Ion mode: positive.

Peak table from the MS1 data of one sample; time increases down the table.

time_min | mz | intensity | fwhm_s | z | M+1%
1.88 | 205.028 | 3.1e1 | 7 | - | -
1.88 | 594.116 | 3.0e1 | 6 | - | -
1.88 | 219.043 | 1.9e1 | 3 | - | -
1.89 | 269.149 | 8.6e1 | 4 | - | -
1.89 | 484.082 | 8.3e1 | 3 | - | -
1.89 | 166.058 | 8.1e1 | 4 | - | -
1.89 | 241.148 | 5.8e1 | 8 | - | -
1.89 | 219.126 | 4.2e1 | 3 | - | -
1.89 | 298.550 | 3.0e1 | 4 | - | -
1.89 | 408.966 | 1.8e1 | 5 | - | -
1.89 | 152.058 | 8.4e1 | 4 | - | -
1.89 | 289.959 | 7.4e1 | 5 | - | -
1.89 | 379.019 | 2.6e1 | 4 | - | -
1.89 | 449.202 | 2.5e1 | 3 | - | -
1.90 | 290.121 | 2.6e1 | 4 | - | -
1.90 | 221.082 | 2.6e1 | 3 | - | -
1.90 | 102.025 | 1.6e1 | 4 | - | -
1.91 | 142.052 | 2.0e1 | 4 | - | -
1.92 | 170.041 | 5.2e1 | 5 | - | -
1.92 | 233.140 | 3.9e1 | 3 | - | -
1.92 | 188.053 | 1.7e1 | 3 | - | -
1.94 | 169.009 | 5.3e1 | 3 | - | -
1.95 | 128.956 | 2.3e1 | 4 | - | -
1.95 | 462.222 | 1.9e1 | 4 | - | -
1.97 | 121.068 | 2.3e1 | 5 | - | -
2.00 | 158.004 | 1.5e1 | 4 | - | -
2.00 | 233.139 | 5.0e1 | 4 | - | -
2.00 | 219.131 | 4.8e1 | 4 | - | -
2.00 | 702.074 | 2.9e1 | 2 | - | -
2.02 | 780.246 | 6.3e1 | 4 | - | -
2.03 | 288.191 | 2.8e1 | 4 | - | -
2.04 | 474.178 | 3.2e1 | 4 | - | -
2.05 | 258.131 | 3.0e1 | 3 | - | -
2.05 | 370.148 | 1.8e1 | 3 | - | -
2.05 | 137.049 | 1.7e1 | 4 | - | -
2.08 | 158.959 | 4.9e1 | 8 | - | -
2.08 | 158.003 | 1.7e1 | 3 | - | -
2.09 | 239.093 | 3.8e1 | 3 | - | -
2.09 | 143.117 | 1.6e1 | 6 | - | -
2.10 | 261.135 | 5.7e1 | 3 | - | -
